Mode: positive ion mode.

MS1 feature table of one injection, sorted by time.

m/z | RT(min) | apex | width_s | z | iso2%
187.129 | 16.63 | 6.7e0 | 9 | - | -
512.404 | 16.65 | 2.0e0 | 7 | - | -
147.935 | 16.70 | 2.8e1 | 13 | - | -
112.015 | 16.70 | 3.0e0 | 11 | - | -
117.062 | 16.70 | 2.0e0 | 7 | - | -
149.021 | 16.75 | 1.7e1 | 5 | - | -
228.190 | 16.78 | 6.1e0 | 8 | - | -
484.362 | 16.80 | 2.9e0 | 10 | - | -
243.876 | 16.82 | 9.1e0 | 5 | - | -
570.451 | 16.82 | 5.1e0 | 6 | - | -
526.417 | 16.82 | 5.1e0 | 11 | - | -
658.492 | 16.82 | 2.0e0 | 5 | - | -
112.085 | 16.84 | 4.1e0 | 4 | - | -
122.095 | 16.85 | 6.1e0 | 9 | - | -
187.120 | 16.87 | 3.0e0 | 6 | - | -
527.440 | 16.87 | 2.0e0 | 6 | - | -
199.180 | 16.90 | 4.1e0 | 10 | - | -
612.163 | 16.92 | 2.7e1 | 9 | - | -
102.129 | 16.92 | 1.5e1 | 6 | - | -
105.957 | 16.92 | 1.0e1 | 24 | - | -
103.080 | 16.95 | 5.1e0 | 10 | - | -
392.288 | 16.97 | 5.1e0 | 8 | - | -
100.013 | 16.99 | 3.0e0 | 7 | - | -
124.084 | 17.01 | 6.1e0 | 14 | - | -
108.083 | 17.04 | 4.1e0 | 10 | - | -
211.169 | 17.07 | 2.6e1 | 6 | - | -
352.304 | 17.07 | 8.1e0 | 9 | - | -
112.084 | 17.07 | 5.1e0 | 8 | - | -
100.013 | 17.07 | 3.0e0 | 7 | - | -
102.129 | 17.09 | 1.8e1 | 8 | - | -
105.954 | 17.09 | 1.3e1 | 14 | - | -
239.156 | 17.09 | 2.0e0 | 8 | - | -
125.110 | 17.09 | 2.0e0 | 9 | - | -
282.265 | 17.12 | 3.0e0 | 5 | - | -
188.957 | 17.14 | 2.0e0 | 7 | - | -
136.025 | 17.16 | 6.1e0 | 9 | - | -
146.980 | 17.18 | 1.5e1 | 31 | - | -
536.167 | 17.19 | 1.7e1 | 8 | - | -
335.275 | 17.19 | 7.1e0 | 4 | - | -
256.298 | 17.23 | 6.1e0 | 7 | - | -
391.277 | 17.24 | 1.3e1 | 11 | - | -
111.089 | 17.24 | 4.1e0 | 13 | - | -
143.959 | 17.26 | 7.7e0 | 16 | - | -
103.088 | 17.26 | 7.1e0 | 11 | - | -
101.966 | 17.26 | 3.0e0 | 15 | - | -
167.099 | 17.28 | 3.0e0 | 8 | - | -
139.989 | 17.28 | 2.0e0 | 7 | - | -
102.125 | 17.29 | 2.4e1 | 23 | - | -
482.405 | 17.29 | 5.1e0 | 7 | - | -
116.104 | 17.33 | 5.1e0 | 3 | - | -
112.084 | 17.33 | 5.1e0 | 11 | - | -
106.907 | 17.35 | 1.4e1 | 28 | - | -
149.019 | 17.35 | 3.0e0 | 11 | - | -
108.904 | 17.36 | 1.3e1 | 26 | - | -
170.095 | 17.40 | 1.1e1 | 11 | - | -
136.016 | 17.41 | 4.1e0 | 12 | - | -
144.980 | 17.46 | 2.8e1 | 8 | - | -
105.952 | 17.46 | 1.2e1 | 16 | - | -
120.052 | 17.46 | 2.0e0 | 6 | - | -
100.074 | 17.48 | 3.0e0 | 10 | - | -
105.957 | 17.55 | 1.0e1 | 6 | - | -
112.087 | 17.60 | 2.1e1 | 8 | - | -
108.081 | 17.60 | 1.7e1 | 9 | - | -
111.091 | 17.60 | 1.3e1 | 5 | - | -
142.096 | 17.60 | 7.7e0 | 7 | - | -
116.105 | 17.63 | 9.1e0 | 6 | - | -
114.098 | 17.63 | 5.1e0 | 6 | - | -
136.021 | 17.65 | 6.1e0 | 10 | - | -
122.091 | 17.67 | 4.1e0 | 6 | - | -
357.256 | 17.69 | 2.6e1 | 6 | - | -
610.178 | 17.69 | 6.1e0 | 6 | - | -
102.129 | 17.70 | 2.3e1 | 4 | - | -
425.342 | 17.70 | 2.0e0 | 7 | - | -
467.094 | 17.72 | 2.8e1 | 5 | - | -
566.892 | 17.72 | 1.6e1 | 6 | - | -
533.367 | 17.72 | 8.1e0 | 4 | - | -
236.966 | 17.75 | 2.4e1 | 12 | - | -
531.384 | 17.75 | 1.3e1 | 9 | - | -
378.893 | 17.77 | 2.7e1 | 5 | - | -
514.868 | 17.77 | 2.5e1 | 4 | - | -
699.221 | 17.77 | 2.0e1 | 5 | - | -
447.894 | 17.77 | 7.1e0 | 7 | - | -
173.077 | 17.77 | 5.1e0 | 5 | - | -
330.788 | 17.87 | 3.0e1 | 8 | - | -
108.515 | 17.87 | 1.9e1 | 8 | - | -
102.954 | 17.87 | 1.7e1 | 4 | - | -
131.929 | 17.89 | 2.3e1 | 6 | - | -
127.456 | 17.92 | 2.4e1 | 10 | - | -
135.967 | 17.94 | 3.1e1 | 6 | - | -
413.789 | 17.94 | 3.1e1 | 6 | - | -
218.863 | 17.94 | 2.3e1 | 8 | - | -
149.990 | 17.94 | 2.2e1 | 10 | - | -
185.918 | 17.96 | 3.1e1 | 15 | - | -
318.794 | 17.96 | 3.0e1 | 8 | - | -
398.758 | 17.96 | 1.7e1 | 4 | - | -
204.967 | 17.97 | 3.1e1 | 14 | - | -
264.872 | 17.97 | 3.0e1 | 10 | - | -
308.885 | 17.97 | 2.9e1 | 8 | - | -
522.673 | 17.97 | 2.6e1 | 9 | - | -
626.601 | 17.97 | 1.9e1 | 17 | - | -
519.662 | 17.99 | 3.1e1 | 10 | - | -
250.859 | 17.99 | 2.9e1 | 9 | - | -
236.935 | 17.99 | 2.0e1 | 7 | - | -
510.687 | 17.99 | 1.9e1 | 9 | - | -
495.695 | 18.01 | 2.2e1 | 6 | - | -
486.696 | 18.01 | 2.1e1 | 12 | - | -
491.695 | 18.01 | 2.1e1 | 6 | - | -
144.964 | 18.01 | 2.0e1 | 13 | - | -
475.688 | 18.01 | 1.9e1 | 7 | - | -
673.565 | 18.01 | 1.7e1 | 7 | - | -
686.567 | 18.01 | 1.6e1 | 8 | - | -
657.577 | 18.01 | 1.5e1 | 9 | - | -
208.411 | 18.01 | 1.2e1 | 10 | - | -
708.530 | 18.03 | 2.8e1 | 10 | - | -
620.576 | 18.03 | 2.7e1 | 6 | - | -
716.555 | 18.03 | 2.6e1 | 11 | - | -
518.669 | 18.03 | 2.3e1 | 10 | - | -
420.771 | 18.03 | 2.2e1 | 12 | - | -
498.685 | 18.03 | 1.9e1 | 11 | - | -
659.559 | 18.03 | 1.7e1 | 7 | - | -
409.753 | 18.04 | 3.1e1 | 5 | - | -
297.862 | 18.04 | 3.1e1 | 8 | - | -
784.486 | 18.04 | 3.0e1 | 12 | 1 | -
291.820 | 18.04 | 2.9e1 | 10 | - | -
782.492 | 18.04 | 2.5e1 | 10 | - | -
639.579 | 18.04 | 2.4e1 | 9 | - | -
512.673 | 18.04 | 1.8e1 | 10 | - | -
369.780 | 18.04 | 1.6e1 | 9 | - | -
400.752 | 18.06 | 3.2e1 | 9 | - | -
636.582 | 18.06 | 3.2e1 | 6 | - | -
329.833 | 18.06 | 3.2e1 | 9 | - | -
415.781 | 18.06 | 3.0e1 | 11 | - | -
482.683 | 18.06 | 2.8e1 | 9 | - | -
417.767 | 18.06 | 2.5e1 | 11 | - | -
552.656 | 18.06 | 2.5e1 | 10 | - | -
598.610 | 18.06 | 2.5e1 | 10 | - | -
549.648 | 18.06 | 2.1e1 | 8 | - | -
681.565 | 18.06 | 1.7e1 | 7 | - | -
405.739 | 18.08 | 3.0e1 | 16 | - | -
438.747 | 18.08 | 3.0e1 | 11 | - | -
403.737 | 18.08 | 3.0e1 | 11 | - | -
637.582 | 18.08 | 2.7e1 | 11 | - | -
550.638 | 18.08 | 2.7e1 | 9 | - | -
663.565 | 18.08 | 2.3e1 | 8 | - | -
824.448 | 18.08 | 1.7e1 | 7 | - | -
284.850 | 18.08 | 1.4e1 | 9 | - | -
381.834 | 18.09 | 2.4e1 | 6 | - | -
682.560 | 18.09 | 2.0e1 | 10 | - | -
515.660 | 18.11 | 2.7e1 | 13 | - | -
274.861 | 18.11 | 2.5e1 | 6 | - | -
326.834 | 18.11 | 2.4e1 | 8 | - | -
866.412 | 18.11 | 2.1e1 | 8 | - | -
195.912 | 18.11 | 1.7e1 | 9 | - | -
733.525 | 18.11 | 1.6e1 | 10 | - | -
399.742 | 18.13 | 3.0e1 | 6 | - | -
544.649 | 18.13 | 2.8e1 | 5 | - | -
262.858 | 18.13 | 2.7e1 | 8 | - | -
545.647 | 18.13 | 2.5e1 | 10 | - | -
515.678 | 18.14 | 2.1e1 | 10 | - | -
669.559 | 18.14 | 1.8e1 | 9 | - | -
834.442 | 18.14 | 1.6e1 | 9 | - | -
142.989 | 18.18 | 2.8e1 | 7 | - | -
438.758 | 18.18 | 2.5e1 | 8 | - | -
330.844 | 18.18 | 2.3e1 | 10 | - | -
519.674 | 18.18 | 2.0e1 | 11 | - | -
155.967 | 18.20 | 1.3e1 | 24 | - | -
250.854 | 18.20 | 1.0e1 | 10 | - | -
155.004 | 18.21 | 2.9e1 | 5 | - | -
124.953 | 18.21 | 1.9e1 | 6 | - | -
135.966 | 18.21 | 1.7e1 | 12 | - | -
101.006 | 18.21 | 1.4e1 | 9 | - | -
406.751 | 18.23 | 2.6e1 | 6 | - | -
379.836 | 18.23 | 2.2e1 | 7 | - | -
492.707 | 18.23 | 1.6e1 | 8 | - | -
183.959 | 18.25 | 1.2e1 | 9 | - | -
378.834 | 18.26 | 1.8e1 | 13 | - | -
236.934 | 18.26 | 1.6e1 | 11 | - | -
681.554 | 18.26 | 1.5e1 | 5 | - | -
698.552 | 18.26 | 7.1e0 | 11 | - | -
274.858 | 18.28 | 1.7e1 | 7 | - | -
550.649 | 18.28 | 1.5e1 | 9 | - | -
523.705 | 18.28 | 1.3e1 | 11 | - | -
636.588 | 18.28 | 1.1e1 | 7 | - | -
285.833 | 18.30 | 2.4e1 | 8 | - | -
342.806 | 18.30 | 1.2e1 | 6 | - | -
147.951 | 18.31 | 2.0e1 | 8 | - | -
550.649 | 18.31 | 1.5e1 | 9 | - | -
398.741 | 18.31 | 1.4e1 | 10 | - | -
305.845 | 18.31 | 1.4e1 | 5 | - | -
376.836 | 18.31 | 1.1e1 | 12 | - | -
441.764 | 18.33 | 2.4e1 | 9 | - | -
326.841 | 18.33 | 1.9e1 | 11 | - | -
377.838 | 18.33 | 1.8e1 | 8 | - | -
270.858 | 18.33 | 1.7e1 | 8 | - | -
648.572 | 18.33 | 7.1e0 | 8 | - | -
601.652 | 18.35 | 1.1e1 | 7 | - | -
281.053 | 18.37 | 1.6e1 | 19 | - | -
289.888 | 18.37 | 1.3e1 | 9 | - | -
135.943 | 18.37 | 1.2e1 | 15 | - | -
112.959 | 18.40 | 2.7e1 | 10 | - | -
137.963 | 18.40 | 2.7e1 | 64 | - | -
343.807 | 18.40 | 1.7e1 | 11 | - | -
294.855 | 18.40 | 1.2e1 | 6 | - | -
664.566 | 18.40 | 7.1e0 | 6 | - | -
109.965 | 18.40 | 7.1e0 | 11 | - | -
404.744 | 18.42 | 2.0e1 | 11 | - | -
124.957 | 18.42 | 1.8e1 | 15 | - | -
381.840 | 18.43 | 2.0e1 | 4 | - | -
253.855 | 18.43 | 1.3e1 | 6 | - | -
440.750 | 18.43 | 1.2e1 | 9 | - | -
617.650 | 18.43 | 6.1e0 | 6 | - | -
110.975 | 18.45 | 1.5e1 | 8 | - | -
554.652 | 18.45 | 1.0e1 | 9 | - | -
178.989 | 18.50 | 1.5e1 | 11 | - | -
394.861 | 18.50 | 6.1e0 | 10 | - | -
161.970 | 18.52 | 1.8e1 | 33 | - | -
547.645 | 18.52 | 1.5e1 | 10 | - | -
401.747 | 18.54 | 1.5e1 | 5 | - | -
236.934 | 18.54 | 1.0e1 | 8 | - | -
604.657 | 18.54 | 5.1e0 | 7 | - | -
142.957 | 18.55 | 2.1e1 | 4 | - | -
341.816 | 18.55 | 1.7e1 | 10 | - | -
382.838 | 18.59 | 2.4e1 | 30 | - | -
124.954 | 18.59 | 1.3e1 | 8 | - | -
376.838 | 18.59 | 1.0e1 | 10 | - | -
384.842 | 18.60 | 1.6e1 | 10 | - | -
343.809 | 18.60 | 1.4e1 | 5 | - | -
728.523 | 18.62 | 5.1e0 | 8 | - | -
383.838 | 18.64 | 2.2e1 | 8 | - | -
302.850 | 18.64 | 2.1e1 | 10 | - | -
155.000 | 18.64 | 1.7e1 | 14 | - | -
223.993 | 18.64 | 1.1e1 | 8 | - | -
455.761 | 18.64 | 9.6e0 | 9 | - | -
185.984 | 18.65 | 2.2e1 | 15 | - | -
100.957 | 18.65 | 1.3e1 | 9 | - | -
116.949 | 18.65 | 1.3e1 | 13 | - | -
301.851 | 18.65 | 1.2e1 | 12 | - | -
495.761 | 18.65 | 1.1e1 | 7 | - | -
403.745 | 18.67 | 1.6e1 | 8 | - | -
100.974 | 18.67 | 9.8e0 | 6 | - | -
281.850 | 18.67 | 8.1e0 | 9 | - | -
299.076 | 18.69 | 7.1e0 | 8 | - | -
221.078 | 18.71 | 1.2e1 | 5 | - | -
144.992 | 18.71 | 9.1e0 | 9 | - | -
259.848 | 18.72 | 1.6e1 | 7 | - | -
128.027 | 18.72 | 9.1e0 | 18 | - | -
329.847 | 18.72 | 7.1e0 | 10 | - | -
161.968 | 18.74 | 1.7e1 | 13 | - | -
413.745 | 18.74 | 1.1e1 | 12 | - | -
144.959 | 18.76 | 1.9e1 | 10 | - | -
339.809 | 18.76 | 1.5e1 | 9 | - | -
102.961 | 18.76 | 1.2e1 | 11 | - | -
155.971 | 18.76 | 9.1e0 | 8 | - | -
125.965 | 18.77 | 2.8e1 | 9 | - | -
408.779 | 18.77 | 1.6e1 | 6 | - | -
112.958 | 18.77 | 1.2e1 | 9 | - | -
378.843 | 18.79 | 9.1e0 | 11 | - | -
440.762 | 18.79 | 8.0e0 | 7 | - | -
146.954 | 18.81 | 1.9e1 | 15 | - | -
439.742 | 18.81 | 4.1e0 | 7 | - | -
188.976 | 18.82 | 1.0e1 | 6 | - | -
100.510 | 18.84 | 5.1e0 | 15 | - | -
260.879 | 18.86 | 1.6e1 | 12 | - | -
449.766 | 18.86 | 1.1e1 | 9 | - | -
345.809 | 18.86 | 1.0e1 | 7 | - | -
179.069 | 18.86 | 1.0e1 | 8 | - | -
580.630 | 18.86 | 8.1e0 | 4 | - | -
105.961 | 18.86 | 5.7e0 | 11 | - | -
124.956 | 18.88 | 1.1e1 | 11 | - | -
402.736 | 18.88 | 1.0e1 | 5 | - | -
126.965 | 18.89 | 1.5e1 | 18 | - | -
476.724 | 18.89 | 4.1e0 | 9 | - | -
223.064 | 18.91 | 2.0e1 | 12 | - | -
443.739 | 18.91 | 1.1e1 | 8 | - | -
110.974 | 18.93 | 1.4e1 | 29 | - | -
221.080 | 18.93 | 1.4e1 | 8 | - | -
244.885 | 18.93 | 1.1e1 | 14 | - | -
135.942 | 18.94 | 1.7e1 | 22 | - | -
384.831 | 18.94 | 1.5e1 | 12 | - | -
340.811 | 18.94 | 1.4e1 | 14 | - | -
157.965 | 18.94 | 5.4e0 | 17 | - | -
138.971 | 18.96 | 2.1e1 | 17 | - | -
404.760 | 18.96 | 1.6e1 | 10 | - | -
155.967 | 18.96 | 1.0e1 | 11 | - | -
341.808 | 18.98 | 1.3e1 | 12 | - | -
185.988 | 18.98 | 1.2e1 | 6 | - | -
548.671 | 18.98 | 9.1e0 | 10 | - | -
250.859 | 18.98 | 9.1e0 | 10 | - | -
223.982 | 18.98 | 7.3e0 | 9 | - | -
357.810 | 18.98 | 6.1e0 | 9 | - | -
343.809 | 19.00 | 1.4e1 | 9 | - | -
265.865 | 19.01 | 2.0e1 | 9 | - | -
142.959 | 19.01 | 1.7e1 | 9 | - | -
117.978 | 19.01 | 1.4e1 | 5 | - | -
298.078 | 19.01 | 1.3e1 | 17 | - | -
128.026 | 19.01 | 1.2e1 | 7 | - | -
102.968 | 19.01 | 8.1e0 | 5 | - | -
124.957 | 19.01 | 8.1e0 | 10 | - | -
445.739 | 19.01 | 8.1e0 | 8 | - | -
435.723 | 19.03 | 7.1e0 | 8 | - | -
493.707 | 19.03 | 6.1e0 | 8 | - | -
430.722 | 19.05 | 1.1e1 | 8 | - | -
155.000 | 19.05 | 9.1e0 | 7 | - | -
472.735 | 19.05 | 4.1e0 | 8 | - | -
337.808 | 19.06 | 1.2e1 | 6 | - | -
281.047 | 19.08 | 2.9e1 | 17 | - | -
306.890 | 19.08 | 1.7e1 | 11 | - | -
156.964 | 19.08 | 1.5e1 | 4 | - | -
116.951 | 19.10 | 2.0e1 | 12 | - | -
258.871 | 19.10 | 1.4e1 | 7 | - | -
263.865 | 19.10 | 8.1e0 | 14 | - | -
664.549 | 19.10 | 5.1e0 | 9 | - | -
125.965 | 19.11 | 2.3e1 | 20 | - | -
112.954 | 19.11 | 6.1e0 | 12 | - | -
393.891 | 19.11 | 4.1e0 | 7 | - | -
203.965 | 19.11 | 4.1e0 | 5 | - | -
130.963 | 19.13 | 1.8e1 | 8 | - | -
282.050 | 19.15 | 1.3e1 | 12 | - | -
387.830 | 19.15 | 9.1e0 | 3 | - | -
109.964 | 19.15 | 6.1e0 | 6 | - | -
754.530 | 19.17 | 7.1e0 | 11 | - | -
118.943 | 19.17 | 7.1e0 | 7 | - | -
293.874 | 19.17 | 7.1e0 | 7 | - | -
133.932 | 19.17 | 6.1e0 | 6 | - | -
103.963 | 19.18 | 1.6e1 | 46 | - | -
301.856 | 19.18 | 1.4e1 | 7 | - | -
340.818 | 19.20 | 1.3e1 | 5 | - | -
444.778 | 19.22 | 8.1e0 | 8 | - | -
149.016 | 19.22 | 6.1e0 | 9 | - | -
188.978 | 19.23 | 1.3e1 | 8 | - | -
113.938 | 19.23 | 1.2e1 | 26 | - | -
383.839 | 19.23 | 1.0e1 | 10 | - | -
135.942 | 19.25 | 1.7e1 | 9 | - | -
161.972 | 19.27 | 2.1e1 | 8 | - | -
401.754 | 19.27 | 8.1e0 | 7 | - | -
641.608 | 19.27 | 4.1e0 | 8 | - | -
125.968 | 19.28 | 1.8e1 | 6 | - | -
550.650 | 19.28 | 7.1e0 | 8 | - | -
101.096 | 19.28 | 5.1e0 | 5 | - | -
683.536 | 19.28 | 4.7e0 | 7 | - | -
138.969 | 19.30 | 1.8e1 | 11 | - | -
163.967 | 19.30 | 9.1e0 | 15 | - | -
223.057 | 19.32 | 1.8e1 | 9 | - | -
259.847 | 19.32 | 9.7e0 | 9 | - | -
105.959 | 19.32 | 7.1e0 | 5 | - | -
633.630 | 19.32 | 3.0e0 | 5 | - | -
147.952 | 19.34 | 2.9e1 | 13 | - | -
221.077 | 19.34 | 1.8e1 | 8 | - | -
178.988 | 19.34 | 7.1e0 | 7 | - | -
146.067 | 19.35 | 5.1e0 | 6 | - | -
299.078 | 19.37 | 9.1e0 | 10 | - | -
104.949 | 19.37 | 4.1e0 | 10 | - | -
155.994 | 19.37 | 3.0e0 | 6 | - | -
101.938 | 19.39 | 9.2e0 | 9 | - | -
442.751 | 19.39 | 6.5e0 | 10 | - | -
118.943 | 19.39 | 6.4e0 | 9 | - | -
431.730 | 19.40 | 1.1e1 | 7 | - | -
112.956 | 19.42 | 9.4e0 | 7 | - | -
223.992 | 19.42 | 7.1e0 | 6 | - | -
